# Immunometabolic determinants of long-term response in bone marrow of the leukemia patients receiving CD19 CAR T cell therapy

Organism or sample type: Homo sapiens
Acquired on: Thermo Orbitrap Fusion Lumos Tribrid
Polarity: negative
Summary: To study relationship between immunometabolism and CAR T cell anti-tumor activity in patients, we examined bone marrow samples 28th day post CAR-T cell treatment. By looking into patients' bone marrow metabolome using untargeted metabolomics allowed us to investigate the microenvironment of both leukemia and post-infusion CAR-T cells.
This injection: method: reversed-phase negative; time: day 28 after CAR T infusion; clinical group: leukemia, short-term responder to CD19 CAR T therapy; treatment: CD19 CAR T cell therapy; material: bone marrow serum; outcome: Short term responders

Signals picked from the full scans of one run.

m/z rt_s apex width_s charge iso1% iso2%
356.979 561 6.0e5 15 - - -
433.030 561 5.5e5 44 - - -
453.036 561 4.5e5 39 - - -
497.043 561 3.6e5 43 - - -
516.993 561 2.7e5 16 - - -
585.036 561 9.3e5 2 - - -
489.018 561 8.2e5 46 - - -
584.036 561 8.1e5 2 - - -
360.992 561 7.6e5 32 - - -
451.021 561 7.2e5 52 - - -
340.985 561 6.5e5 26 - - -
571.041 561 4.9e5 39 - - -
587.035 561 3.9e5 14 - - -
565.032 561 3.5e5 53 - - -
537.038 561 3.5e5 75 - - -
320.979 561 3.3e5 20 - - -
505.050 561 3.2e5 26 - - -
507.046 561 3.2e5 35 - - -
557.044 561 3.1e5 5 - - -
378.983 561 3.0e5 7 - - -
443.053 561 2.8e5 38 - - -
812.582 561 2.8e5 5 - - -
571.022 561 2.8e5 4 - - -
372.991 562 9.0e5 29 - - -
368.979 562 3.8e5 37 - - -
431.033 563 6.5e5 49 - - -
388.986 563 5.5e5 27 - - -
554.347 563 9.5e5 16 1 40 -
328.985 563 3.3e5 4 - - -
420.993 564 6.7e5 36 - - -
581.006 564 3.6e5 8 - - -
436.987 564 3.4e5 57 - - -
277.009 565 3.1e5 9 - - -
504.993 565 3.1e5 7 - - -
361.029 565 2.4e5 7 - - -
469.011 566 8.6e5 51 - - -
437.005 566 8.0e5 49 - - -
464.999 566 8.0e5 39 - - -
432.993 566 7.5e5 43 - - -
465.037 566 4.2e5 70 - - -
531.047 566 4.0e5 56 - - -
487.040 566 3.9e5 51 - - -
494.326 566 3.2e5 10 - - -
186.999 566 2.6e5 3 - - -
414.983 566 2.5e5 6 - - -
452.999 566 8.2e5 45 - - -
599.035 566 3.4e5 67 - - -
270.981 566 2.4e5 7 - - -
545.043 567 4.5e5 66 - - -
503.034 567 4.5e5 47 - - -
475.040 567 4.4e5 50 - - -
477.055 567 3.2e5 5 - - -
485.043 567 3.1e5 37 - - -
599.321 567 2.2e5 4 - - -
511.021 567 7.6e5 47 - - -
531.027 567 7.5e5 39 - - -
299.223 567 5.2e5 2 - - -
521.043 567 4.7e5 51 - - -
538.996 567 3.4e5 23 - - -
194.988 567 2.5e5 4 - - -
627.029 568 2.9e5 4 - - -
492.993 569 3.5e5 57 - - -
460.987 569 3.1e5 33 - - -
176.998 569 2.6e5 10 - - -
209.004 569 2.6e5 7 - - -
557.044 569 2.4e5 12 - - -
485.005 569 8.3e5 40 - - -
536.999 569 2.8e5 12 - - -
428.981 569 2.4e5 4 - - -
569.044 569 2.2e5 5 - - -
515.034 570 5.3e5 50 - - -
583.002 570 2.2e5 3 - - -
309.207 570 7.9e5 3 - - -
315.254 570 6.4e5 3 - - -
445.049 570 3.7e5 29 - - -
285.207 571 1.1e6 3 - - -
483.027 571 6.1e5 54 - - -
471.027 572 6.1e5 44 - - -
533.025 572 5.2e5 52 - - -
473.024 572 6.7e5 52 - - -
591.355 572 4.9e5 3 - - -
465.055 572 4.1e5 57 - - -
494.989 572 3.5e5 20 - - -
547.041 572 3.3e5 57 - - -
575.034 572 3.1e5 42 - - -
306.982 572 2.9e5 8 - - -
206.988 572 2.6e5 5 - - -
341.023 572 2.5e5 7 - - -
513.036 573 6.4e5 44 - - -
470.989 573 4.8e5 35 - - -
557.005 573 2.5e5 5 - - -
328.904 573 2.4e5 6 - - -
146.939 573 2.8e5 19 - - -
486.983 573 2.8e5 6 - - -
518.989 573 2.7e5 7 - - -
517.049 573 2.3e5 7 - - -
875.495 573 2.3e5 8 - - -
479.338 574 7.0e5 4 - - -
551.015 574 3.9e5 82 - - -
506.989 574 3.6e5 32 - - -
504.992 574 3.5e5 28 - - -
609.038 574 2.7e5 5 - - -
313.239 574 3.1e5 8 - - -
462.983 574 2.9e5 19 - - -
505.049 574 2.6e5 6 - - -
482.989 575 5.2e5 38 - - -
410.990 575 4.8e5 46 - - -
525.037 575 4.5e5 58 - - -
450.983 575 3.8e5 35 - - -
527.052 575 3.7e5 41 - - -
497.061 575 3.4e5 44 - - -
426.983 575 2.8e5 28 - - -
526.352 576 6.2e5 14 - - -
514.996 576 4.3e5 49 - - -
577.011 576 3.2e5 22 - - -
599.321 576 2.5e5 6 - - -
291.160 576 6.7e5 2 - - -
553.031 576 3.9e5 72 - - -
541.051 576 3.4e5 68 - - -
427.040 576 3.0e5 12 - - -
218.988 576 2.2e5 2 - - -
567.008 577 3.6e5 54 - - -
535.040 577 3.4e5 35 - - -
390.983 577 3.1e5 23 - - -
236.979 577 2.9e5 21 - - -
265.010 577 2.4e5 20 - - -
392.979 577 2.3e5 4 - - -
547.002 577 3.8e5 58 - - -
248.996 578 5.6e5 98 - - -
545.062 578 2.4e5 7 - - -
209.004 578 2.4e5 11 - - -
512.300 579 1.1e6 4 - - -
523.040 579 4.8e5 43 - - -
378.982 579 2.6e5 4 - - -
328.986 579 2.6e5 5 - - -
591.048 579 2.6e5 5 - - -
242.987 579 6.6e5 66 - - -
502.995 579 4.8e5 38 - - -
535.002 579 4.4e5 39 - - -
524.999 579 4.4e5 66 - - -
597.018 579 3.7e5 30 - - -
563.053 579 3.6e5 22 - - -
526.996 579 3.4e5 48 - - -
583.021 579 3.0e5 6 - - -
402.983 579 2.8e5 19 - - -
550.995 579 2.8e5 3 - - -
438.983 579 2.8e5 18 - - -
413.042 579 2.4e5 6 - - -
243.006 579 2.4e5 4 - - -
487.002 580 5.7e5 46 - - -
458.989 580 4.8e5 44 - - -
581.044 580 3.9e5 60 - - -
553.050 580 2.9e5 4 - - -
466.331 580 2.5e5 6 - - -
435.312 580 3.9e5 2 - - -
328.904 580 2.7e5 7 - - -
557.063 580 2.7e5 6 - - -
518.989 580 2.7e5 5 - - -
952.494 580 2.3e5 6 - - -
525.056 581 3.7e5 51 - - -
129.936 582 3.3e5 49 - - -
130.993 582 2.4e5 12 - - -
129.056 582 2.4e5 5 - - -
313.239 582 2.9e5 2 - - -
197.003 582 2.4e5 9 - - -
236.979 582 2.4e5 6 - - -
526.294 583 1.1e6 3 - - -
638.332 583 6.0e5 2 - - -
347.163 583 4.3e5 7 - - -
769.559 583 2.4e5 4 - - -
587.035 583 2.4e5 9 - - -
770.570 583 4.4e5 86 - - -
575.053 583 3.7e5 43 - - -
793.536 583 2.8e5 11 - - -
564.329 583 2.7e5 12 - - -
245.003 583 2.6e5 13 - - -
585.038 583 2.3e5 4 - - -
449.255 584 8.8e5 3 - - -
178.295 584 5.2e5 14 - - -
285.207 585 4.9e5 2 - - -
872.561 585 3.4e5 45 - - -
173.926 585 2.5e5 9 - - -
472.986 586 2.4e5 5 - - -
502.294 586 9.3e5 6 - - -
475.307 586 7.2e5 2 - - -
720.539 586 3.6e5 50 - - -
215.092 586 2.2e5 4 - - -
283.080 587 1.0e6 4 - - -
607.022 587 2.5e5 7 - - -
538.996 587 2.4e5 5 - - -
794.535 587 2.3e5 7 - - -
592.266 587 6.3e5 2 - - -
580.287 588 4.8e5 4 - - -
573.037 588 3.6e5 42 - - -
571.021 589 3.4e5 44 - - -
190.994 589 2.4e5 9 - - -
479.338 589 4.1e5 3 - - -
480.971 589 2.4e5 9 - - -
474.963 590 4.1e5 5 - - -
559.002 590 2.4e5 5 - - -
